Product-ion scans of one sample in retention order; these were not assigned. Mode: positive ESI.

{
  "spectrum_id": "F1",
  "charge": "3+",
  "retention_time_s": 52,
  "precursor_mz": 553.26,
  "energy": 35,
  "mz_values": [457.09, 481.29, 533.31, 541.90, 575.44, 622.10, 632.01, 676.55, 690.36, 691.08],
  "intensity_values": [0.37, 0.33, 0.45, 0.62, 0.63, 0.48, 0.90, 0.54, 1.00, 0.72]
}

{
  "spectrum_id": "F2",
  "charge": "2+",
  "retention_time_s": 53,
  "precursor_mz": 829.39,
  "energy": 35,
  "mz_values": [583.35, 584.32, 680.40, 709.80, 710.44, 812.28, 1058.35, 1059.30, 1075.34, 1076.37],
  "intensity_values": [1.00, 0.24, 0.12, 0.17, 0.15, 0.15, 0.33, 0.20, 0.26, 0.12]
}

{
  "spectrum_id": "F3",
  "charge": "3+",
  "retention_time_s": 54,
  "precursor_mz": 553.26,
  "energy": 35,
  "mz_values": [534.08, 541.68, 575.52, 621.88, 631.75, 632.36, 676.54, 690.33, 690.99, 733.14],
  "intensity_values": [0.25, 0.49, 0.57, 0.32, 0.50, 0.34, 0.45, 1.00, 0.73, 0.36]
}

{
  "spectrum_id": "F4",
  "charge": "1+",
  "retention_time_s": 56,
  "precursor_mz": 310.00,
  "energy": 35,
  "mz_values": [202.00, 204.07, 244.06, 245.11, 246.08, 247.13, 267.98, 281.15, 282.05, 283.09],
  "intensity_values": [0.12, 0.26, 0.39, 0.24, 0.68, 0.18, 0.32, 0.19, 1.00, 0.14]
}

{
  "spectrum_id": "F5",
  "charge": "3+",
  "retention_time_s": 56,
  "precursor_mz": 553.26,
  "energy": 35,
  "mz_values": [541.70, 575.39, 621.97, 631.62, 632.50, 676.45, 682.03, 690.22, 691.02, 701.47],
  "intensity_values": [0.40, 0.60, 0.56, 0.57, 0.73, 0.56, 0.42, 0.86, 1.00, 0.39]
}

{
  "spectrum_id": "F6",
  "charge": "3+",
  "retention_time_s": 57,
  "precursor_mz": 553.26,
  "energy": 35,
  "mz_values": [425.87, 457.04, 538.49, 631.95, 676.42, 690.26, 691.02, 701.60, 733.01, 747.11],
  "intensity_values": [0.34, 0.36, 0.35, 0.78, 0.40, 0.77, 1.00, 0.43, 0.41, 0.32]
}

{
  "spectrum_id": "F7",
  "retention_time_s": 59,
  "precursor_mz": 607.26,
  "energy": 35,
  "mz_values": [227.20, 265.13, 363.21, 364.24, 393.29, 395.21, 396.21, 575.29, 591.23, 593.26],
  "intensity_values": [0.01, 0.01, 0.10, 0.02, 0.01, 1.00, 0.24, 0.02, 0.02, 0.01]
}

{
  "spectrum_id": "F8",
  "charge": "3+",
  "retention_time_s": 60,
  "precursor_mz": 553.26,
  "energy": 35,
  "mz_values": [457.03, 533.89, 538.37, 541.69, 575.49, 631.75, 632.62, 676.50, 690.47, 732.98],
  "intensity_values": [0.24, 0.24, 0.23, 0.38, 0.46, 0.24, 0.25, 0.29, 1.00, 0.22]
}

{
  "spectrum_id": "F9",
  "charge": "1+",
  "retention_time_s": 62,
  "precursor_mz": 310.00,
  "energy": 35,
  "mz_values": [202.04, 204.08, 244.06, 245.07, 246.05, 247.13, 267.88, 280.94, 282.01, 283.08],
  "intensity_values": [0.10, 0.21, 0.29, 0.23, 0.65, 0.18, 0.43, 0.13, 1.00, 0.14]
}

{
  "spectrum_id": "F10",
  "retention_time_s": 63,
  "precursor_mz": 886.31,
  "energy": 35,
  "mz_values": [812.35, 837.60, 838.48, 839.72, 861.51, 864.06, 866.41, 867.27, 868.03, 869.04],
  "intensity_values": [0.14, 1.00, 0.21, 0.17, 0.18, 0.15, 0.38, 0.45, 0.45, 0.19]
}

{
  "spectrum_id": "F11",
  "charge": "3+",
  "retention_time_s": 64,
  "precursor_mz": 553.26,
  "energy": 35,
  "mz_values": [538.41, 541.77, 575.49, 622.00, 631.94, 677.05, 690.51, 691.44, 733.03, 747.13],
  "intensity_values": [0.24, 0.27, 0.37, 0.30, 0.54, 0.25, 1.00, 0.28, 0.28, 0.24]
}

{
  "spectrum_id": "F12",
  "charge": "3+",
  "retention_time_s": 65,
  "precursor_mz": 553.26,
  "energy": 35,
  "mz_values": [451.50, 533.68, 542.13, 575.45, 631.77, 632.51, 676.54, 690.34, 691.07, 733.06],
  "intensity_values": [0.25, 0.37, 0.41, 0.41, 0.41, 0.36, 0.43, 1.00, 0.71, 0.30]
}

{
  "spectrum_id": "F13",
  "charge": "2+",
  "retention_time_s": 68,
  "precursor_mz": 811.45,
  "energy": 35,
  "mz_values": [666.08, 679.79, 680.50, 722.65, 736.57, 737.54, 788.07, 801.81, 1164.62, 1165.54],
  "intensity_values": [0.11, 0.28, 0.28, 0.11, 1.00, 0.23, 0.16, 0.13, 0.18, 0.10]
}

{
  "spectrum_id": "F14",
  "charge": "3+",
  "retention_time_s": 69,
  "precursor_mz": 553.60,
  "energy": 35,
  "mz_values": [425.85, 533.43, 541.68, 575.52, 632.00, 676.93, 690.32, 690.96, 701.49, 733.09],
  "intensity_values": [0.45, 0.36, 0.36, 0.72, 0.66, 0.35, 1.00, 0.83, 0.41, 0.35]
}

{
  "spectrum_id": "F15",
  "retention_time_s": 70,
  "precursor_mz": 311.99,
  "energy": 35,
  "mz_values": [203.97, 244.04, 246.05, 247.05, 248.02, 267.91, 269.97, 282.00, 283.06, 284.03],
  "intensity_values": [0.37, 0.30, 1.00, 0.43, 0.24, 0.28, 0.31, 0.88, 0.29, 0.70]
}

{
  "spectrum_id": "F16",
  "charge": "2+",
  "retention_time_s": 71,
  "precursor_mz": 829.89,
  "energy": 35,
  "mz_values": [583.35, 584.34, 710.12, 811.64, 812.63, 821.19, 1058.42, 1059.38, 1075.42, 1076.41],
  "intensity_values": [1.00, 0.26, 0.33, 0.11, 0.14, 0.12, 0.36, 0.19, 0.22, 0.12]
}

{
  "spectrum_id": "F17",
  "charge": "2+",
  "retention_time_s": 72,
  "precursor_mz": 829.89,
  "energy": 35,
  "mz_values": [583.32, 584.33, 701.03, 710.11, 711.00, 812.52, 1058.34, 1059.29, 1075.31, 1076.35],
  "intensity_values": [1.00, 0.30, 0.12, 0.34, 0.10, 0.17, 0.34, 0.23, 0.21, 0.11]
}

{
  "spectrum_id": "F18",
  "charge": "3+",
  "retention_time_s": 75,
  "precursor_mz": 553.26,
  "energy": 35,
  "mz_values": [426.01, 457.01, 538.41, 542.07, 575.45, 631.79, 632.48, 676.59, 690.50, 701.79],
  "intensity_values": [0.24, 0.27, 0.24, 0.30, 0.44, 0.40, 0.33, 0.39, 1.00, 0.34]
}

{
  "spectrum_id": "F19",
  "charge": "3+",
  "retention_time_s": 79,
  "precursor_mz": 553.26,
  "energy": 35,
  "mz_values": [425.96, 541.62, 575.24, 621.94, 631.96, 676.59, 690.48, 691.50, 701.50, 733.00],
  "intensity_values": [0.24, 0.36, 0.32, 0.27, 0.60, 0.25, 1.00, 0.32, 0.34, 0.35]
}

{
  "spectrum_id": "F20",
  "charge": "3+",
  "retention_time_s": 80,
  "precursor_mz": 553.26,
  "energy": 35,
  "mz_values": [451.43, 533.61, 542.07, 575.44, 621.90, 632.01, 676.56, 690.52, 691.42, 701.48],
  "intensity_values": [0.25, 0.23, 0.28, 0.46, 0.28, 0.57, 0.34, 1.00, 0.24, 0.26]
}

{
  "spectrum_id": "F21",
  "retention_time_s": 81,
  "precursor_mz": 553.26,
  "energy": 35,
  "mz_values": [425.71, 451.37, 457.12, 460.72, 481.19, 489.92, 529.49, 533.84, 541.70, 542.51],
  "intensity_values": [0.72, 0.60, 0.87, 0.56, 0.70, 0.56, 0.65, 0.89, 1.00, 0.60]
}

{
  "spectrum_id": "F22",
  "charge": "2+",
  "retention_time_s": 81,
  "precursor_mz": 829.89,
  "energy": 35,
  "mz_values": [583.30, 584.33, 709.94, 812.10, 820.62, 1057.37, 1058.41, 1059.36, 1075.38, 1076.38],
  "intensity_values": [1.00, 0.31, 0.31, 0.12, 0.16, 0.11, 0.36, 0.18, 0.28, 0.13]
}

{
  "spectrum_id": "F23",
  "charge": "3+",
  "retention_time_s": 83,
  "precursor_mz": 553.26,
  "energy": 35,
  "mz_values": [457.25, 533.81, 538.58, 542.24, 575.51, 632.03, 676.57, 681.66, 690.54, 691.49],
  "intensity_values": [0.22, 0.25, 0.18, 0.26, 0.42, 0.60, 0.39, 0.18, 1.00, 0.18]
}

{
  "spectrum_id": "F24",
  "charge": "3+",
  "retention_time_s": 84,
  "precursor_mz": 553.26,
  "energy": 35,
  "mz_values": [504.58, 538.52, 541.58, 575.38, 621.84, 632.08, 676.72, 690.49, 701.50, 733.03],
  "intensity_values": [0.25, 0.19, 0.41, 0.53, 0.23, 0.47, 0.24, 1.00, 0.27, 0.24]
}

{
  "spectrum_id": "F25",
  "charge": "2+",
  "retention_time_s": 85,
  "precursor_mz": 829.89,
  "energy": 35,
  "mz_values": [583.37, 584.34, 710.06, 812.02, 813.15, 820.71, 1058.36, 1059.35, 1075.32, 1076.40],
  "intensity_values": [1.00, 0.32, 0.33, 0.22, 0.11, 0.11, 0.33, 0.20, 0.20, 0.12]
}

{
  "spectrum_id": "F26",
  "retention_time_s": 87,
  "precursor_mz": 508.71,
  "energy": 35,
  "mz_values": [396.23, 397.36, 473.13, 481.27, 482.31, 489.19, 490.24, 492.50, 498.41, 499.70],
  "intensity_values": [1.00, 0.15, 0.09, 0.99, 0.23, 0.07, 0.27, 0.08, 0.09, 0.23]
}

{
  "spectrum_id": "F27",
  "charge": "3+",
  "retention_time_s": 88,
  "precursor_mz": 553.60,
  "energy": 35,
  "mz_values": [457.07, 533.63, 538.45, 541.77, 575.23, 631.99, 676.55, 690.28, 691.11, 733.17],
  "intensity_values": [0.32, 0.33, 0.32, 0.32, 0.42, 0.85, 0.58, 1.00, 0.81, 0.38]
}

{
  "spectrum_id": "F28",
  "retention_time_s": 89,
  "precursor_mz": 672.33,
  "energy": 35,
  "mz_values": [607.28, 623.31, 624.23, 625.25, 641.31, 648.84, 653.41, 655.20, 657.47, 658.53],
  "intensity_values": [0.19, 0.16, 0.40, 0.45, 0.36, 0.21, 0.15, 0.18, 1.00, 0.31]
}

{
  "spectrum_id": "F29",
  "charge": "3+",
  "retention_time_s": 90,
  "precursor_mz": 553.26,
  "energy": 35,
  "mz_values": [425.79, 481.29, 541.80, 575.37, 631.80, 632.59, 676.45, 681.91, 690.57, 733.11],
  "intensity_values": [0.20, 0.25, 0.31, 0.30, 0.39, 0.30, 0.31, 0.19, 1.00, 0.25]
}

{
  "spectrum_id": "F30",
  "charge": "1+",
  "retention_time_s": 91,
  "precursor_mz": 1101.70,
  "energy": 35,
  "mz_values": [485.44, 486.36, 647.37, 665.38, 666.29, 892.46, 1043.43, 1044.45, 1083.54, 1084.55],
  "intensity_values": [0.11, 0.09, 0.18, 1.00, 0.31, 0.12, 0.32, 0.16, 0.19, 0.12]
}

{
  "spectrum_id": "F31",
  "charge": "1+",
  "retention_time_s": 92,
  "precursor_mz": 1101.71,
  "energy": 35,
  "mz_values": [485.43, 486.41, 647.31, 665.31, 666.29, 892.38, 1043.47, 1044.52, 1083.55, 1084.62],
  "intensity_values": [0.18, 0.13, 0.17, 1.00, 0.28, 0.16, 0.31, 0.17, 0.21, 0.14]
}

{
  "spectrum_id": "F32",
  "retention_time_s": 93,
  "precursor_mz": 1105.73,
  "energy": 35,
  "mz_values": [648.33, 649.31, 665.27, 666.31, 667.29, 668.40, 893.58, 894.41, 1045.36, 1085.55],
  "intensity_values": [0.18, 0.18, 0.41, 1.00, 0.88, 0.16, 0.17, 0.18, 0.85, 0.48]
}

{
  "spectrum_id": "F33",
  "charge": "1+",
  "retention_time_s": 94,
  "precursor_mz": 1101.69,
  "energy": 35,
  "mz_values": [485.38, 607.38, 647.36, 665.34, 666.32, 892.45, 1043.40, 1044.48, 1083.56, 1084.58],
  "intensity_values": [0.11, 0.09, 0.18, 1.00, 0.32, 0.12, 0.30, 0.16, 0.19, 0.11]
}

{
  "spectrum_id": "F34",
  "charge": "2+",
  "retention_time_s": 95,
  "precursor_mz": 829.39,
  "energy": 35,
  "mz_values": [583.38, 584.33, 701.13, 709.87, 710.52, 812.56, 1057.60, 1058.44, 1059.37, 1075.37],
  "intensity_values": [1.00, 0.25, 0.11, 0.21, 0.13, 0.14, 0.12, 0.32, 0.18, 0.21]
}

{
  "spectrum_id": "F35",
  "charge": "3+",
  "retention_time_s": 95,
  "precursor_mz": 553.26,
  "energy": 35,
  "mz_values": [533.45, 538.55, 541.62, 575.47, 621.97, 632.04, 676.52, 690.55, 691.44, 701.54],
  "intensity_values": [0.28, 0.35, 0.33, 0.54, 0.27, 0.56, 0.50, 1.00, 0.35, 0.31]
}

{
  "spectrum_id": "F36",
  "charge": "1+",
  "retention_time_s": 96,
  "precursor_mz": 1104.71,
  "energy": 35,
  "mz_values": [486.22, 647.31, 648.33, 665.31, 666.29, 667.24, 893.36, 1044.46, 1083.65, 1084.61],
  "intensity_values": [0.15, 0.19, 0.15, 1.00, 0.92, 0.19, 0.16, 0.45, 0.16, 0.27]
}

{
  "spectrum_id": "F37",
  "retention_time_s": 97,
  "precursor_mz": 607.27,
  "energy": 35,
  "mz_values": [265.22, 363.23, 364.29, 395.29, 396.25, 575.12, 591.19],
  "intensity_values": [0.01, 0.08, 0.02, 1.00, 0.14, 0.02, 0.01]
}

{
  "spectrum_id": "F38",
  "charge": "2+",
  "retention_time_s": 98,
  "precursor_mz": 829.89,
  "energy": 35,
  "mz_values": [583.33, 584.37, 701.13, 709.82, 710.57, 811.68, 1058.35, 1059.31, 1075.27, 1076.42],
  "intensity_values": [1.00, 0.27, 0.16, 0.20, 0.15, 0.15, 0.34, 0.20, 0.19, 0.16]
}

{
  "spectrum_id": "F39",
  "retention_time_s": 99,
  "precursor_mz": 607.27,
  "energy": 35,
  "mz_values": [265.18, 363.17, 364.20, 395.25, 396.24, 575.23, 576.29, 591.23, 593.39],
  "intensity_values": [0.01, 0.08, 0.02, 1.00, 0.18, 0.02, 0.01, 0.01, 0.01]
}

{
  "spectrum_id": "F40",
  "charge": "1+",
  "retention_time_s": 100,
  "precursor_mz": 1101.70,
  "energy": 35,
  "mz_values": [485.20, 486.30, 647.33, 665.24, 666.29, 892.37, 1043.40, 1044.40, 1083.50, 1084.55],
  "intensity_values": [0.11, 0.12, 0.18, 1.00, 0.37, 0.13, 0.31, 0.18, 0.18, 0.14]
}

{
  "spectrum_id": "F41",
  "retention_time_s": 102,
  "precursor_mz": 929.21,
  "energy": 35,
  "mz_values": [693.11, 793.97, 848.35, 897.35, 898.20, 901.75, 904.60, 906.38, 908.81, 909.92],
  "intensity_values": [1.00, 0.50, 0.40, 0.55, 0.34, 0.39, 0.45, 0.30, 0.44, 0.51]
}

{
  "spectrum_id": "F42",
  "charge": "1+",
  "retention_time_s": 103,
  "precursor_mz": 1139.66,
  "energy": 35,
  "mz_values": [1010.63, 1054.70, 1081.05, 1081.65, 1082.57, 1083.64, 1111.80, 1121.60, 1122.60, 1123.64],
  "intensity_values": [0.04, 0.03, 0.17, 1.00, 0.68, 0.05, 0.07, 0.42, 0.26, 0.02]
}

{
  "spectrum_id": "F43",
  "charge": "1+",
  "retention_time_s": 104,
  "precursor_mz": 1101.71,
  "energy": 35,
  "mz_values": [485.31, 486.28, 647.30, 665.35, 666.30, 892.39, 1043.42, 1044.46, 1083.56, 1084.58],
  "intensity_values": [0.11, 0.09, 0.18, 1.00, 0.35, 0.14, 0.33, 0.16, 0.20, 0.12]
}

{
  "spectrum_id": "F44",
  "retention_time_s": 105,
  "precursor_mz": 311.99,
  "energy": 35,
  "mz_values": [204.02, 244.07, 246.06, 247.05, 248.00, 267.90, 269.95, 282.00, 282.98, 284.00],
  "intensity_values": [0.32, 0.34, 1.00, 0.36, 0.26, 0.31, 0.23, 0.94, 0.22, 0.61]
}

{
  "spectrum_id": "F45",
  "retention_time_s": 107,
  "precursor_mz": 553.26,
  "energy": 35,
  "mz_values": [425.82, 451.20, 457.18, 472.33, 489.61, 518.34, 533.27, 533.95, 538.49, 541.92],
  "intensity_values": [0.71, 0.32, 0.39, 0.36, 0.37, 0.33, 0.43, 0.36, 0.57, 1.00]
}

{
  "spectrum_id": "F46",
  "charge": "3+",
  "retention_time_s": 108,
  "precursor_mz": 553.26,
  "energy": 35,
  "mz_values": [425.97, 467.87, 533.57, 541.82, 575.44, 632.09, 676.51, 690.48, 701.53, 746.87],
  "intensity_values": [0.20, 0.17, 0.16, 0.32, 0.40, 0.64, 0.27, 1.00, 0.17, 0.15]
}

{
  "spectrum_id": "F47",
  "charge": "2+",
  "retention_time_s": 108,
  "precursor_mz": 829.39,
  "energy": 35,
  "mz_values": [583.31, 584.30, 710.07, 811.84, 812.65, 820.77, 1058.34, 1059.43, 1075.39, 1076.48],
  "intensity_values": [1.00, 0.30, 0.35, 0.15, 0.12, 0.11, 0.37, 0.19, 0.20, 0.15]
}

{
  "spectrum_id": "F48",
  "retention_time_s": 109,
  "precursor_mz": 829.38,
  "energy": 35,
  "mz_values": [583.31, 584.32, 680.32, 692.49, 701.15, 709.86, 710.57, 808.60, 812.34, 820.67],
  "intensity_values": [1.00, 0.25, 0.08, 0.08, 0.11, 0.17, 0.13, 0.07, 0.25, 0.07]
}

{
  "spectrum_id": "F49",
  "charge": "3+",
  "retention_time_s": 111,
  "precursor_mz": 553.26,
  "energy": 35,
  "mz_values": [425.97, 533.60, 541.65, 575.49, 631.70, 632.46, 676.61, 690.51, 701.90, 732.77],
  "intensity_values": [0.22, 0.28, 0.24, 0.29, 0.29, 0.25, 0.47, 1.00, 0.48, 0.20]
}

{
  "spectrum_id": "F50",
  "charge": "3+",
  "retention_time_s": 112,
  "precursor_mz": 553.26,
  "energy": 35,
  "mz_values": [533.45, 542.21, 575.23, 575.97, 621.97, 632.06, 676.61, 690.29, 691.05, 733.07],
  "intensity_values": [0.35, 0.56, 0.48, 0.36, 0.44, 0.97, 0.55, 0.77, 1.00, 0.41]
}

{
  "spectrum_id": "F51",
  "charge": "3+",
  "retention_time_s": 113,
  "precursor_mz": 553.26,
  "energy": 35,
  "mz_values": [425.94, 481.22, 533.49, 542.16, 575.42, 631.76, 632.56, 676.53, 690.47, 691.45],
  "intensity_values": [0.26, 0.29, 0.26, 0.34, 0.60, 0.42, 0.29, 0.39, 1.00, 0.24]
}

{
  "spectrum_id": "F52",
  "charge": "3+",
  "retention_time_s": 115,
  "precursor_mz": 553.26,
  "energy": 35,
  "mz_values": [457.20, 533.81, 541.74, 575.45, 622.00, 631.96, 690.32, 690.99, 701.32, 733.04],
  "intensity_values": [0.30, 0.46, 0.49, 0.60, 0.37, 0.74, 1.00, 0.65, 0.31, 0.53]
}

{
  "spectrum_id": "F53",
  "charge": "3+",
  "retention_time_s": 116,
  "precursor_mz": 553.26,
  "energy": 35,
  "mz_values": [457.10, 533.29, 541.68, 575.46, 632.06, 676.51, 690.46, 691.35, 701.33, 747.13],
  "intensity_values": [0.24, 0.24, 0.22, 0.52, 0.67, 0.40, 1.00, 0.27, 0.25, 0.23]
}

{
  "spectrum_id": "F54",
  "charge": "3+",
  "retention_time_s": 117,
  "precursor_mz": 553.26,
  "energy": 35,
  "mz_values": [457.17, 533.57, 541.62, 575.21, 621.86, 631.97, 676.47, 690.30, 691.04, 701.59],
  "intensity_values": [0.51, 0.43, 0.43, 0.47, 0.53, 0.92, 0.66, 1.00, 1.00, 0.56]
}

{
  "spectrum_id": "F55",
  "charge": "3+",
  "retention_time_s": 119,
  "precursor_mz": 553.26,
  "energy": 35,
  "mz_values": [425.88, 451.43, 457.30, 489.70, 533.62, 575.53, 631.94, 676.51, 690.58, 701.46],
  "intensity_values": [0.21, 0.18, 0.17, 0.22, 0.17, 0.47, 0.60, 0.34, 1.00, 0.26]
}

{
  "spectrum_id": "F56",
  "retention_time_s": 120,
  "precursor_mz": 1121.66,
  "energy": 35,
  "mz_values": [541.54, 570.53, 571.38, 863.43, 994.55, 1037.63, 1065.59, 1095.72, 1102.56, 1105.58],
  "intensity_values": [0.08, 1.00, 0.13, 0.03, 0.07, 0.03, 0.92, 0.02, 0.03, 0.22]
}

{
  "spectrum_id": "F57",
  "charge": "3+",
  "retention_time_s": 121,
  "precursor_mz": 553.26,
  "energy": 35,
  "mz_values": [457.27, 541.68, 575.48, 632.02, 633.01, 676.51, 681.63, 690.29, 691.02, 701.36],
  "intensity_values": [0.35, 0.40, 0.75, 0.81, 0.27, 0.48, 0.30, 1.00, 0.69, 0.27]
}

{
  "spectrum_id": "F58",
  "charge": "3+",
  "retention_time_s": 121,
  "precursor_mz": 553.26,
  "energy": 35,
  "mz_values": [541.92, 575.23, 575.95, 622.01, 631.99, 676.54, 690.29, 691.02, 701.60, 733.09],
  "intensity_values": [0.67, 0.43, 0.42, 0.41, 0.83, 0.52, 1.00, 0.78, 0.49, 0.39]
}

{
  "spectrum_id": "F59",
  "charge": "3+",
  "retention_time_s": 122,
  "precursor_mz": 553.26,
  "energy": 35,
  "mz_values": [533.22, 541.78, 575.43, 621.96, 631.81, 632.49, 676.49, 690.52, 701.59, 746.95],
  "intensity_values": [0.23, 0.32, 0.48, 0.22, 0.33, 0.29, 0.32, 1.00, 0.25, 0.25]
}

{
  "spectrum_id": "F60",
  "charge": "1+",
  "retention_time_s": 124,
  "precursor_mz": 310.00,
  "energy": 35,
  "mz_values": [202.04, 203.98, 244.07, 245.10, 246.09, 247.10, 267.91, 279.95, 281.21, 281.99],
  "intensity_values": [0.22, 0.26, 0.55, 0.29, 0.74, 0.21, 0.42, 0.22, 0.21, 1.00]
}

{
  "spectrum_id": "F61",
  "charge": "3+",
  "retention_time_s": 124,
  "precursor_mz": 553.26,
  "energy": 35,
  "mz_values": [426.09, 533.31, 541.77, 575.42, 621.99, 632.03, 676.55, 681.88, 690.50, 701.49],
  "intensity_values": [0.32, 0.23, 0.40, 0.36, 0.28, 0.59, 0.50, 0.26, 1.00, 0.21]
}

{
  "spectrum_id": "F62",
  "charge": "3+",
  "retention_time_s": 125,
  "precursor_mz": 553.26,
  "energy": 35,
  "mz_values": [538.53, 541.84, 575.55, 621.98, 631.87, 676.57, 681.70, 690.50, 691.27, 701.46],
  "intensity_values": [0.23, 0.47, 0.54, 0.29, 0.45, 0.26, 0.23, 1.00, 0.27, 0.39]
}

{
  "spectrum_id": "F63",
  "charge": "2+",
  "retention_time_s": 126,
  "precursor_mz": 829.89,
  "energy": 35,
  "mz_values": [583.33, 584.33, 701.13, 709.77, 710.50, 812.30, 1058.39, 1059.34, 1075.39, 1076.37],
  "intensity_values": [1.00, 0.28, 0.12, 0.11, 0.24, 0.11, 0.27, 0.18, 0.17, 0.13]
}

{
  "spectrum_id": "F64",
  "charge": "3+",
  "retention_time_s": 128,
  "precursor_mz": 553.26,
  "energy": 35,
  "mz_values": [425.85, 457.06, 533.69, 541.72, 575.47, 632.02, 676.28, 690.29, 691.07, 701.50],
  "intensity_values": [0.32, 0.33, 0.42, 0.36, 0.49, 0.63, 0.27, 0.71, 1.00, 0.36]
}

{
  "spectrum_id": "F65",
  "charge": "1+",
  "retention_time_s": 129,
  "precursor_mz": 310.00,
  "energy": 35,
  "mz_values": [202.03, 204.04, 244.05, 245.17, 246.08, 247.08, 267.92, 279.96, 280.98, 281.95],
  "intensity_values": [0.28, 0.22, 0.74, 0.31, 0.66, 0.17, 0.40, 0.37, 0.13, 1.00]
}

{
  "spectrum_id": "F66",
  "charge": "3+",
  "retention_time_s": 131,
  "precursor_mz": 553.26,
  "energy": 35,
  "mz_values": [457.11, 541.89, 575.26, 575.97, 621.93, 631.99, 690.55, 701.57, 733.08, 747.11],
  "intensity_values": [0.24, 0.37, 0.20, 0.24, 0.22, 0.55, 1.00, 0.26, 0.27, 0.22]
}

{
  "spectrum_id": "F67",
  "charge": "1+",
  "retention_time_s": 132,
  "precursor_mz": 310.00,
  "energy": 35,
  "mz_values": [202.06, 203.99, 244.07, 245.06, 246.06, 247.06, 268.01, 280.97, 281.96, 283.02],
  "intensity_values": [0.15, 0.28, 0.43, 0.26, 0.69, 0.16, 0.39, 0.14, 1.00, 0.11]
}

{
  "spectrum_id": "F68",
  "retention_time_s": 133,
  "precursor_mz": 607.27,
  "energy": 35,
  "mz_values": [265.15, 363.17, 364.23, 393.20, 395.19, 396.21, 575.21, 591.21],
  "intensity_values": [0.01, 0.08, 0.02, 0.01, 1.00, 0.15, 0.02, 0.01]
}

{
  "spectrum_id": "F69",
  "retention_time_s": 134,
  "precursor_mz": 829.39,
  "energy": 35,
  "mz_values": [583.30, 584.30, 632.03, 680.25, 692.31, 701.12, 707.53, 710.10, 812.16, 813.19],
  "intensity_values": [1.00, 0.29, 0.10, 0.11, 0.08, 0.11, 0.07, 0.34, 0.24, 0.07]
}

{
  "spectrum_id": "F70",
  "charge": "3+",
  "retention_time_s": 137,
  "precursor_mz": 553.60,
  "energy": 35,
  "mz_values": [533.42, 541.78, 575.24, 575.95, 622.01, 631.98, 676.48, 690.53, 701.54, 733.07],
  "intensity_values": [0.23, 0.34, 0.24, 0.32, 0.26, 0.57, 0.29, 1.00, 0.34, 0.25]
}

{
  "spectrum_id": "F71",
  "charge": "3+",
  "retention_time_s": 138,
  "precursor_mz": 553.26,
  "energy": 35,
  "mz_values": [451.26, 541.73, 575.56, 622.07, 631.75, 632.39, 676.51, 690.50, 701.49, 733.09],
  "intensity_values": [0.21, 0.31, 0.48, 0.21, 0.32, 0.21, 0.26, 1.00, 0.29, 0.24]
}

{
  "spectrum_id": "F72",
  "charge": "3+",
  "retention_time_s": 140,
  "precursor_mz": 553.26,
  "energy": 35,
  "mz_values": [457.25, 533.73, 541.69, 575.47, 632.08, 676.29, 690.30, 690.98, 701.49, 733.06],
  "intensity_values": [0.36, 0.35, 0.36, 0.79, 0.82, 0.44, 1.00, 0.57, 0.45, 0.40]
}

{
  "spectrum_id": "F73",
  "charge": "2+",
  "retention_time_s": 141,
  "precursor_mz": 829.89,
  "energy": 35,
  "mz_values": [583.36, 584.42, 680.26, 701.20, 710.16, 812.16, 820.61, 1058.43, 1059.31, 1075.40],
  "intensity_values": [1.00, 0.25, 0.11, 0.13, 0.29, 0.17, 0.12, 0.29, 0.15, 0.19]
}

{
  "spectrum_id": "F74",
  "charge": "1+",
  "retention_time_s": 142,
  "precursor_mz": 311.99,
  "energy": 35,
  "mz_values": [204.01, 243.99, 246.02, 247.07, 248.05, 267.94, 269.89, 281.98, 283.04, 283.98],
  "intensity_values": [0.37, 0.34, 1.00, 0.37, 0.23, 0.31, 0.28, 0.99, 0.24, 0.58]
}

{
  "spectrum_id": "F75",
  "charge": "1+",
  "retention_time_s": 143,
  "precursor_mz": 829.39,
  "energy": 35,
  "mz_values": [583.30, 584.27, 631.92, 680.36, 701.15, 707.57, 710.07, 812.11, 813.05, 820.78],
  "intensity_values": [1.00, 0.26, 0.09, 0.13, 0.15, 0.08, 0.26, 0.13, 0.08, 0.09]
}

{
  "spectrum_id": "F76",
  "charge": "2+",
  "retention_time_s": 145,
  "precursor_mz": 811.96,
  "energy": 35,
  "mz_values": [666.07, 679.76, 680.52, 723.14, 736.51, 737.37, 788.02, 801.74, 1164.60, 1165.59],
  "intensity_values": [0.12, 0.23, 0.26, 0.10, 1.00, 0.21, 0.18, 0.26, 0.17, 0.11]
}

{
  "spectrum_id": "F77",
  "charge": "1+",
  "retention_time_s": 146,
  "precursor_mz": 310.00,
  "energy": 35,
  "mz_values": [177.06, 204.03, 244.02, 245.09, 246.04, 247.06, 268.05, 281.01, 282.02, 283.10],
  "intensity_values": [0.10, 0.24, 0.33, 0.27, 0.63, 0.22, 0.38, 0.12, 1.00, 0.10]
}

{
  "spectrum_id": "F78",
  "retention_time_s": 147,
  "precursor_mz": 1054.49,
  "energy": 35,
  "mz_values": [645.15, 647.50, 995.36, 1007.84, 1020.10, 1026.86, 1030.41, 1035.59, 1037.59, 1039.68],
  "intensity_values": [0.52, 0.31, 0.33, 0.92, 0.31, 0.46, 1.00, 0.40, 0.42, 0.35]
}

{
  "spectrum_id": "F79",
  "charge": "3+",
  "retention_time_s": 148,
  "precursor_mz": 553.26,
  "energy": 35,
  "mz_values": [457.13, 533.51, 538.42, 541.67, 575.20, 575.99, 631.99, 676.52, 690.24, 691.06],
  "intensity_values": [0.35, 0.42, 0.35, 0.53, 0.40, 0.36, 1.00, 0.53, 1.00, 0.96]
}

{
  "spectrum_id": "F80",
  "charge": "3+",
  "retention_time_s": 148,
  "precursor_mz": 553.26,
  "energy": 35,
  "mz_values": [425.90, 533.50, 575.28, 621.90, 632.03, 676.59, 690.55, 701.54, 733.50, 747.56],
  "intensity_values": [0.26, 0.23, 0.36, 0.24, 0.53, 0.34, 1.00, 0.23, 0.33, 0.23]
}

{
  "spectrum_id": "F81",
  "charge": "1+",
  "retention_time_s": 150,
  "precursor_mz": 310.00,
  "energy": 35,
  "mz_values": [201.99, 203.99, 244.01, 245.19, 246.10, 247.18, 267.95, 279.99, 281.15, 282.01],
  "intensity_values": [0.18, 0.22, 0.44, 0.28, 0.65, 0.17, 0.43, 0.14, 0.17, 1.00]
}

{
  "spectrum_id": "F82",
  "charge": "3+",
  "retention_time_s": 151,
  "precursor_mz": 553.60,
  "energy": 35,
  "mz_values": [425.83, 533.42, 542.02, 575.42, 631.81, 632.53, 676.47, 690.50, 691.45, 701.46],
  "intensity_values": [0.25, 0.30, 0.48, 0.43, 0.45, 0.31, 0.35, 1.00, 0.26, 0.28]
}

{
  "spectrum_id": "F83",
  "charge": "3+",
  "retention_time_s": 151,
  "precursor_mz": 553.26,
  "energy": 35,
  "mz_values": [425.90, 481.09, 541.80, 575.46, 621.98, 631.99, 676.57, 690.53, 691.43, 733.03],
  "intensity_values": [0.19, 0.20, 0.50, 0.40, 0.35, 0.54, 0.28, 1.00, 0.26, 0.27]
}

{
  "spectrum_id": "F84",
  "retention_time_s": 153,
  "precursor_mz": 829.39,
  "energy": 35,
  "mz_values": [583.31, 584.29, 632.10, 680.30, 701.49, 709.90, 710.57, 812.01, 812.98, 820.63],
  "intensity_values": [1.00, 0.25, 0.08, 0.10, 0.08, 0.24, 0.15, 0.18, 0.08, 0.07]
}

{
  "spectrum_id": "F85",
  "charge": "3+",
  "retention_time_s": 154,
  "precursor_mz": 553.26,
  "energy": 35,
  "mz_values": [457.06, 529.39, 541.81, 575.42, 621.72, 632.01, 676.51, 690.51, 691.46, 701.48],
  "intensity_values": [0.27, 0.22, 0.58, 0.52, 0.22, 0.51, 0.39, 1.00, 0.27, 0.27]
}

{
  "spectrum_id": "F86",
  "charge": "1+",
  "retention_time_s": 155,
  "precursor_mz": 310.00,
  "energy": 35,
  "mz_values": [202.08, 204.13, 244.07, 245.06, 246.07, 247.18, 268.00, 280.97, 281.98, 282.96],
  "intensity_values": [0.15, 0.21, 0.35, 0.25, 0.65, 0.14, 0.41, 0.14, 1.00, 0.10]
}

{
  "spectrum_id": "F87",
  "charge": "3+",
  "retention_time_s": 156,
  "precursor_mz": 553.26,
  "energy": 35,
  "mz_values": [425.98, 533.51, 541.74, 575.24, 575.97, 631.96, 676.58, 690.55, 701.61, 733.12],
  "intensity_values": [0.25, 0.24, 0.32, 0.27, 0.24, 0.66, 0.40, 1.00, 0.33, 0.25]
}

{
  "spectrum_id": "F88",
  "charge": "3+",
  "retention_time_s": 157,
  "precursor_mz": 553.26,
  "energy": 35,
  "mz_values": [533.48, 541.75, 575.39, 631.73, 632.51, 676.98, 681.64, 690.30, 691.02, 701.52],
  "intensity_values": [0.34, 0.42, 0.46, 0.51, 0.41, 0.41, 0.33, 1.00, 0.84, 0.36]
}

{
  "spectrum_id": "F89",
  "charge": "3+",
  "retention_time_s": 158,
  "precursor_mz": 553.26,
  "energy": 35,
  "mz_values": [457.08, 542.02, 575.26, 575.93, 632.01, 676.53, 690.27, 690.98, 701.51, 733.07],
  "intensity_values": [0.35, 0.48, 0.43, 0.36, 1.00, 0.50, 0.96, 0.89, 0.40, 0.45]
}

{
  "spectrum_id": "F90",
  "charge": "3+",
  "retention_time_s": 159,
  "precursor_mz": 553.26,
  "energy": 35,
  "mz_values": [425.82, 541.79, 547.26, 575.43, 631.70, 676.46, 681.86, 690.51, 691.33, 701.60],
  "intensity_values": [0.26, 0.42, 0.29, 0.50, 0.48, 0.35, 0.31, 1.00, 0.22, 0.43]
}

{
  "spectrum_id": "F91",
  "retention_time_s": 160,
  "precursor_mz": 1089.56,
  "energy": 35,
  "mz_values": [647.25, 651.29, 652.26, 665.29, 666.25, 878.24, 1029.42, 1030.47, 1069.52, 1070.64],
  "intensity_values": [0.27, 0.70, 0.23, 1.00, 0.35, 0.17, 0.42, 0.17, 0.46, 0.33]
}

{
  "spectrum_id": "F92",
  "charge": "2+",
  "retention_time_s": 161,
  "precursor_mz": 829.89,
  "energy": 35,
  "mz_values": [583.35, 584.34, 701.60, 710.11, 812.67, 820.71, 1058.36, 1059.30, 1075.31, 1076.38],
  "intensity_values": [1.00, 0.30, 0.10, 0.35, 0.18, 0.10, 0.36, 0.20, 0.22, 0.13]
}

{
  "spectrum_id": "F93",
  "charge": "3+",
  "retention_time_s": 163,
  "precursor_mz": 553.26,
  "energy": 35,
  "mz_values": [425.88, 451.43, 538.52, 541.84, 575.44, 631.78, 632.49, 676.45, 690.29, 691.00],
  "intensity_values": [0.52, 0.40, 0.45, 0.59, 1.00, 0.56, 0.48, 0.56, 0.95, 0.89]
}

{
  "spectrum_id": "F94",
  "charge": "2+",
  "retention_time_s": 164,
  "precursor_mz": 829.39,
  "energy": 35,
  "mz_values": [583.30, 584.25, 701.13, 709.80, 710.58, 812.04, 978.54, 1058.30, 1059.35, 1075.38],
  "intensity_values": [1.00, 0.27, 0.13, 0.20, 0.13, 0.21, 0.09, 0.38, 0.19, 0.17]
}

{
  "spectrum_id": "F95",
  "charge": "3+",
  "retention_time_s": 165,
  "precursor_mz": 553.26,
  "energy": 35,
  "mz_values": [425.88, 541.99, 575.36, 621.82, 631.79, 632.51, 676.54, 690.50, 691.49, 701.59],
  "intensity_values": [0.25, 0.45, 0.55, 0.26, 0.41, 0.48, 0.42, 1.00, 0.35, 0.31]
}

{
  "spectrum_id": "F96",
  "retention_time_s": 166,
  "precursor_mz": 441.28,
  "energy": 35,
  "mz_values": [308.11, 345.93, 398.42, 409.07, 409.81, 412.08, 423.21, 424.20, 430.88, 432.91],
  "intensity_values": [0.36, 0.36, 0.25, 0.74, 0.38, 0.32, 0.50, 1.00, 0.46, 0.70]
}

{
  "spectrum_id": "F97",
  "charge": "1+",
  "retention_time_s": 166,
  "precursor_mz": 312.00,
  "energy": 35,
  "mz_values": [204.09, 244.06, 246.07, 247.07, 248.03, 267.89, 269.92, 281.96, 282.98, 283.95],
  "intensity_values": [0.33, 0.24, 1.00, 0.39, 0.28, 0.23, 0.30, 0.79, 0.25, 0.64]
}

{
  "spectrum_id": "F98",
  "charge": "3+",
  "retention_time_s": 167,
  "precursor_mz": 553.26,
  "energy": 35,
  "mz_values": [457.09, 533.62, 541.68, 575.22, 575.94, 621.84, 632.00, 676.52, 690.48, 733.00],
  "intensity_values": [0.31, 0.23, 0.33, 0.26, 0.25, 0.27, 0.60, 0.35, 1.00, 0.33]
}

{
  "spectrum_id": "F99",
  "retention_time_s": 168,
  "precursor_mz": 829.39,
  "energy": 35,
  "mz_values": [583.35, 584.39, 680.34, 692.82, 701.10, 709.82, 710.47, 808.59, 811.61, 812.53],
  "intensity_values": [1.00, 0.27, 0.12, 0.10, 0.11, 0.15, 0.19, 0.09, 0.09, 0.19]
}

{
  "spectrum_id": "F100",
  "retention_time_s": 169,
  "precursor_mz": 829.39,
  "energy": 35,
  "mz_values": [583.35, 584.35, 632.03, 680.38, 701.50, 707.62, 710.05, 808.68, 812.04, 812.98],
  "intensity_values": [1.00, 0.27, 0.10, 0.09, 0.11, 0.07, 0.30, 0.09, 0.21, 0.07]
}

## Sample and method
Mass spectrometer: LTQ-FT (Thermo Fisher Scientific)
Run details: blank injection
Data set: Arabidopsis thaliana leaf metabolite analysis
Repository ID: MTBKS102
